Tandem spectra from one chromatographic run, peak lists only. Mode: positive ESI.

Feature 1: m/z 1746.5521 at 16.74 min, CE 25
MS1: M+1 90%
{"peak_list": [[575.5023, 70], [576.5056, 35], [577.5176, 54], [578.5211, 27], [589.5181, 46], [590.5217, 24], [591.5337, 43], [592.5372, 22], [601.5178, 100], [602.5212, 52]]}

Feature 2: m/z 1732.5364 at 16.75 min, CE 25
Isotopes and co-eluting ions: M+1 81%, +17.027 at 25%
{"peak_list": [[81.0703, 12], [95.0858, 15], [109.1013, 9], [263.2365, 10], [575.5023, 99], [576.5055, 51], [577.5176, 86], [578.5213, 43], [601.5181, 100], [602.5216, 55]]}

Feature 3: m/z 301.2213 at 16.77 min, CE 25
{"peak_list": [[75.9615, 100], [87.4722, 85], [91.3285, 95]]}

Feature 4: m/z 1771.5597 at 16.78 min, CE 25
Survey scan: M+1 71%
{"peak_list": [[575.5027, 36], [577.5176, 35], [589.5185, 36], [591.5336, 28], [599.5027, 19], [601.5182, 100], [603.5341, 40], [605.5495, 16], [615.5341, 26], [617.5496, 30]]}

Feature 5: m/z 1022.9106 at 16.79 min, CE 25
{"peak_list": [[88.1124, 100]]}

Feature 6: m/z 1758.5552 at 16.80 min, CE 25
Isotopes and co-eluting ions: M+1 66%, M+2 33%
{"peak_list": [[95.0858, 19], [575.5025, 70], [576.5058, 37], [577.5177, 56], [578.5217, 28], [579.5336, 36], [580.5369, 19], [601.5184, 100], [602.5217, 53], [603.5336, 34]]}

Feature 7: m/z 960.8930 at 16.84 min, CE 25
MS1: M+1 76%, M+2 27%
{"peak_list": [[102.1279, 100]]}

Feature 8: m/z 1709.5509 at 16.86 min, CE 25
{"peak_list": [[95.0858, 5], [265.2519, 6], [551.5020, 21], [552.5054, 10], [577.5170, 100], [578.5206, 52], [603.5333, 33], [604.5370, 18]]}

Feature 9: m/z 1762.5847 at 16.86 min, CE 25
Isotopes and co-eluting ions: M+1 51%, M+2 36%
{"peak_list": [[95.0857, 5], [265.2517, 9], [577.5170, 45], [578.5208, 23], [603.5328, 100], [604.5361, 54], [629.5488, 5]]}

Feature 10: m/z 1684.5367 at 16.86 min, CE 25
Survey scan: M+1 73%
{"peak_list": [[95.0857, 5], [239.2360, 6], [265.2516, 4], [551.5016, 53], [552.5050, 26], [577.5168, 100], [578.5203, 53], [603.5333, 12], [604.5368, 7]]}

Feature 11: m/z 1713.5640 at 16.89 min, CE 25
{"peak_list": [[551.5023, 13], [552.5056, 22], [553.5085, 16], [577.5173, 57], [578.5212, 100], [579.5247, 80], [580.5289, 32], [603.5339, 18], [604.5375, 35], [605.5407, 30]]}

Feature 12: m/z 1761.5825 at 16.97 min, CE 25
{"peak_list": [[575.5027, 9], [577.5176, 53], [578.5214, 28], [601.5186, 17], [602.5217, 10], [603.5334, 100], [604.5369, 52], [605.5489, 17], [606.5526, 9], [629.5496, 9]]}

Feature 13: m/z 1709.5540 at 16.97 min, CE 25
{"peak_list": [[95.0859, 6], [265.2520, 5], [551.5026, 23], [552.5062, 11], [575.5030, 6], [577.5177, 100], [578.5214, 53], [579.5325, 5], [603.5339, 35], [604.5375, 20]]}

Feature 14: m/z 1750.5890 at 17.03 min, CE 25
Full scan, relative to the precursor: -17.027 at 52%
{"peak_list": [[577.5176, 100], [578.5215, 89], [579.5277, 36], [591.5337, 68], [592.5374, 60], [593.5420, 24], [603.5338, 91], [604.5375, 89], [605.5428, 35], [617.5497, 23]]}

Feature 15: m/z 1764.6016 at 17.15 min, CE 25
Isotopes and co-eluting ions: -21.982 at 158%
{"peak_list": [[575.5013, 16], [577.5176, 72], [578.5216, 36], [579.5320, 24], [601.5180, 11], [603.5336, 100], [604.5374, 54], [605.5492, 84], [606.5528, 40], [631.5649, 13]]}

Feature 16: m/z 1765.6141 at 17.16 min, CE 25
{"peak_list": [[95.0858, 9], [577.5178, 45], [578.5215, 23], [579.5334, 35], [580.5369, 18], [603.5341, 43], [604.5376, 23], [605.5490, 100], [606.5526, 53], [631.5654, 12]]}

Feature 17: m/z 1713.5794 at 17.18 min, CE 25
{"peak_list": [[95.0857, 5], [239.2359, 5], [551.5014, 32], [577.5169, 51], [578.5206, 8], [579.5323, 100], [580.5366, 4], [605.5486, 42]]}

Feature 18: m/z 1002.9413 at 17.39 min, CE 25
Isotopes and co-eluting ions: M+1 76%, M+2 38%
{"peak_list": [[88.1124, 100], [102.1279, 4]]}

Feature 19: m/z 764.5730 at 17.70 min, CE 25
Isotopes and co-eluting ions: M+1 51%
{"peak_list": [[102.1279, 100], [623.5027, 35]]}

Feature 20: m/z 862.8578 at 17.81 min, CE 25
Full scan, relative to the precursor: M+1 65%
{"peak_list": [[95.8697, 3], [283.2624, 8], [311.2934, 37], [563.4963, 2], [565.5170, 4], [575.5018, 4], [578.5862, 23], [589.5142, 4], [606.6198, 4], [862.8562, 100]]}

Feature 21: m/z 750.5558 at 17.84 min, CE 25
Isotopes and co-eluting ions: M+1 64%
{"peak_list": [[88.1124, 100], [477.3552, 4]]}

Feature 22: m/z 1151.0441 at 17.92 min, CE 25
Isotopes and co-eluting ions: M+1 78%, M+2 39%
{"peak_list": [[102.1279, 100]]}

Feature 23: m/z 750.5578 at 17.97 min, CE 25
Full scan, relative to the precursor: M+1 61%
{"peak_list": [[88.1124, 100]]}

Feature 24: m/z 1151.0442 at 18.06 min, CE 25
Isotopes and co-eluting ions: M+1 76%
{"peak_list": [[102.1279, 100], [264.2679, 6]]}

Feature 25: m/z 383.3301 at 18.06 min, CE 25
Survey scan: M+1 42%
{"peak_list": [[81.0703, 5], [83.0858, 1], [95.0856, 2], [107.0488, 1], [109.1010, 2], [121.0640, 1], [157.1007, 1], [247.2407, 2], [365.3200, 1], [383.3292, 100]]}

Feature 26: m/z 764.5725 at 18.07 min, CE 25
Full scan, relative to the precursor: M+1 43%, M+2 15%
{"peak_list": [[102.1279, 100], [623.5023, 31]]}

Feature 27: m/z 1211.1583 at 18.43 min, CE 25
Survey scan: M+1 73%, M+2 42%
{"peak_list": [[102.1279, 100]]}

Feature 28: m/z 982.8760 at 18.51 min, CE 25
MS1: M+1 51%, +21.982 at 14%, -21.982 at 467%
{"peak_list": [[102.1279, 100]]}

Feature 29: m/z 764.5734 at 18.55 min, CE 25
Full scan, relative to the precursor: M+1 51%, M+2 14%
{"peak_list": [[102.1279, 100], [623.5023, 32]]}

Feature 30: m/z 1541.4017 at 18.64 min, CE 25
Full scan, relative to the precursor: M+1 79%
{"peak_list": [[81.0703, 100], [95.0858, 91], [107.0856, 48], [109.1013, 87], [121.1012, 70], [123.1168, 53], [135.1166, 51], [149.1323, 55], [163.1477, 34], [301.2300, 31]]}

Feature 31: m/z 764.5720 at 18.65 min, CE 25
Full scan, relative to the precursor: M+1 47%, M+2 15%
{"peak_list": [[102.1279, 100], [623.5022, 27]]}

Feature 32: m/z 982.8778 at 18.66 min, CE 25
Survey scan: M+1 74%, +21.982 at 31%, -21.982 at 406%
{"peak_list": [[102.1279, 100], [122.0811, 5]]}

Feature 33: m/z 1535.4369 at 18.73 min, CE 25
{"peak_list": [[81.0703, 100], [93.0703, 26], [95.0858, 76], [107.0857, 35], [109.1013, 57], [121.1012, 54], [123.1168, 39], [135.1168, 36], [149.1322, 47], [163.1479, 23]]}

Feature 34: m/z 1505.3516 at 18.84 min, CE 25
{"peak_list": [[81.0703, 100], [93.0702, 35], [95.0860, 81], [107.0859, 40], [109.1014, 56], [121.1013, 62], [123.1168, 36], [135.1163, 40], [149.1323, 48], [163.1477, 28]]}

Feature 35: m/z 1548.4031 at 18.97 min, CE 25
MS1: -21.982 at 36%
{"peak_list": [[81.0703, 100], [95.0857, 79], [107.0856, 29], [109.1013, 51], [121.1012, 50], [123.1168, 34], [135.1167, 31], [149.1320, 44], [163.1479, 27], [301.2351, 24]]}

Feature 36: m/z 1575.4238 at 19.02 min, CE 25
{"peak_list": [[81.0704, 100], [93.0702, 32], [95.0858, 80], [107.0856, 39], [109.1013, 63], [121.1012, 53], [123.1168, 35], [135.1165, 37], [149.1322, 47], [163.1478, 25]]}

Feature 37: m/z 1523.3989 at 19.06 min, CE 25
{"peak_list": [[81.0703, 100], [93.0702, 24], [95.0858, 73], [107.0857, 34], [109.1013, 51], [121.1012, 51], [123.1167, 29], [135.1166, 35], [149.1323, 41], [163.1477, 23]]}

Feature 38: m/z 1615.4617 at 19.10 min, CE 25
{"peak_list": [[81.0703, 100], [93.0702, 34], [95.0859, 84], [107.0857, 42], [109.1013, 66], [121.1012, 58], [123.1168, 38], [135.1166, 40], [149.1322, 50], [161.1321, 29]]}

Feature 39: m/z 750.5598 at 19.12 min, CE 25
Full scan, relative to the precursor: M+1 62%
{"peak_list": [[88.1125, 100]]}

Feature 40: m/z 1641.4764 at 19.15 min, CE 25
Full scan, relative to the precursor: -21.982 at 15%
{"peak_list": [[81.0704, 100], [93.0702, 30], [95.0859, 75], [107.0857, 37], [109.1013, 56], [121.1012, 53], [123.1170, 37], [135.1166, 36], [149.1323, 42], [163.1477, 24]]}

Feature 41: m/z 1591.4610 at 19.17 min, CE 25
{"peak_list": [[81.0703, 100], [93.0702, 29], [95.0858, 80], [107.0857, 39], [109.1013, 61], [121.1012, 52], [123.1168, 37], [135.1166, 36], [149.1322, 45], [163.1478, 25]]}

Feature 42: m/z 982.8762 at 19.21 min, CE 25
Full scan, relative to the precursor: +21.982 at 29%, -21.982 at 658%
{"peak_list": [[102.1279, 100]]}

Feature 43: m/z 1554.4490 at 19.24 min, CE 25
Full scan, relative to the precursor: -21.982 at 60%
{"peak_list": [[81.0703, 100], [93.0702, 35], [95.0858, 92], [107.0860, 42], [109.1015, 65], [121.1013, 48], [123.1171, 34], [135.1167, 34], [147.1173, 30], [149.1324, 68]]}

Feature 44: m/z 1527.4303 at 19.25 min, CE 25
{"peak_list": [[81.0704, 100], [93.0702, 26], [95.0858, 83], [107.0857, 36], [109.1013, 65], [121.1012, 50], [123.1168, 40], [135.1167, 35], [149.1323, 46], [163.1479, 26]]}

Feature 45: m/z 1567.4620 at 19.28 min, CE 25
{"peak_list": [[81.0703, 100], [93.0701, 27], [95.0857, 79], [107.0856, 34], [109.1012, 64], [121.1010, 47], [123.1166, 40], [135.1165, 36], [149.1321, 50], [163.1476, 28]]}

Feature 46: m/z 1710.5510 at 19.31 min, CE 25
{"peak_list": [[81.0703, 100], [93.0704, 42], [95.0858, 90], [107.0853, 36], [109.1013, 75], [121.1013, 62], [123.1168, 52], [135.1165, 34], [149.1323, 38], [577.5188, 52]]}

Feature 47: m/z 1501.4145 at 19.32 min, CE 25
{"peak_list": [[81.0703, 100], [93.0702, 23], [95.0858, 75], [107.0856, 35], [109.1013, 61], [121.1012, 46], [123.1168, 37], [135.1166, 33], [149.1322, 45], [163.1478, 27]]}

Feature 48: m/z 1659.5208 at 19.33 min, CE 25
{"peak_list": [[81.0703, 100], [93.0702, 32], [95.0859, 82], [107.0857, 43], [109.1012, 60], [119.0854, 31], [121.1012, 51], [123.1168, 39], [135.1166, 39], [149.1321, 48]]}

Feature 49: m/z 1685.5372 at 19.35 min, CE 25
{"peak_list": [[81.0703, 100], [93.0702, 29], [95.0858, 79], [107.0856, 38], [109.1012, 64], [121.1012, 55], [123.1167, 36], [135.1166, 38], [149.1322, 48], [163.1475, 26]]}

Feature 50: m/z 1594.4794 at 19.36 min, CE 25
{"peak_list": [[81.0703, 100], [93.0702, 26], [95.0858, 78], [107.0857, 36], [109.1013, 60], [121.1012, 48], [123.1167, 38], [135.1166, 36], [149.1323, 44], [163.1478, 25]]}

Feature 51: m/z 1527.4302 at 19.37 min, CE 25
{"peak_list": [[81.0703, 100], [93.0702, 29], [95.0858, 82], [107.0856, 37], [109.1012, 64], [121.1011, 50], [123.1167, 43], [135.1165, 34], [149.1323, 51], [163.1476, 29]]}

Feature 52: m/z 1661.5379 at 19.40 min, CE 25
{"peak_list": [[81.0703, 100], [93.0702, 28], [95.0858, 81], [107.0857, 37], [109.1013, 66], [121.1012, 52], [123.1168, 38], [135.1166, 36], [149.1322, 46], [163.1478, 28]]}

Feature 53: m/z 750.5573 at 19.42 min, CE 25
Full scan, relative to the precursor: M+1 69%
{"peak_list": [[88.1125, 100]]}

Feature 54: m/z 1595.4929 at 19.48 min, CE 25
{"peak_list": [[81.0703, 100], [93.0703, 27], [95.0858, 85], [107.0857, 37], [109.1013, 66], [121.1012, 52], [123.1168, 40], [135.1166, 36], [149.1322, 48], [163.1479, 29]]}

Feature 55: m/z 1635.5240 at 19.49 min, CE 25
{"peak_list": [[81.0705, 100], [93.0702, 24], [95.0861, 91], [107.0858, 43], [109.1011, 63], [121.1014, 45], [123.1170, 24], [135.1165, 19], [149.1322, 36], [301.2254, 37]]}

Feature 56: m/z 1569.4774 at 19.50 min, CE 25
{"peak_list": [[81.0703, 100], [93.0702, 24], [95.0858, 83], [107.0856, 35], [109.1013, 65], [121.1011, 54], [123.1167, 42], [135.1166, 38], [149.1322, 47], [163.1478, 27]]}

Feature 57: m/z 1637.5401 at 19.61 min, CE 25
{"peak_list": [[81.0703, 100], [93.0702, 28], [95.0858, 79], [107.0857, 37], [109.1013, 62], [121.1011, 51], [123.1167, 39], [135.1166, 36], [149.1322, 46], [163.1478, 25]]}

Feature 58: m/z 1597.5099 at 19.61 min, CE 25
{"peak_list": [[81.0704, 100], [95.0858, 89], [107.0857, 36], [109.1013, 69], [121.1012, 48], [123.1168, 38], [135.1166, 36], [149.1322, 48], [161.1324, 27], [163.1479, 29]]}

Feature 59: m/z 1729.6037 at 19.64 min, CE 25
{"peak_list": [[81.0703, 100], [95.0859, 92], [107.0856, 33], [109.1014, 64], [121.1011, 53], [123.1168, 43], [135.1165, 31], [149.1320, 51], [575.5035, 60], [576.5013, 30]]}

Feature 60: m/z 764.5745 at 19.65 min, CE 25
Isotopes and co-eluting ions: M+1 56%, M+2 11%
{"peak_list": [[102.1279, 100], [623.5027, 35]]}

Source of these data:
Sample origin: Mus musculus
Instrument: Thermo Q Exactive Plus Orbitrap
Study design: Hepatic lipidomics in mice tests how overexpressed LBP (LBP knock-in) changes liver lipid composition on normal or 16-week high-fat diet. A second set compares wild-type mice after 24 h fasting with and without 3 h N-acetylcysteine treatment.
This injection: material: liver; treatment: 24 h fasting, no NAC; method: positive mode, reversed phase C18; genotype: wild type; chromatography: Reversed phase; ACQUITY UPLC CSH C18 (100 x 2.1mm,1.7um)
Title: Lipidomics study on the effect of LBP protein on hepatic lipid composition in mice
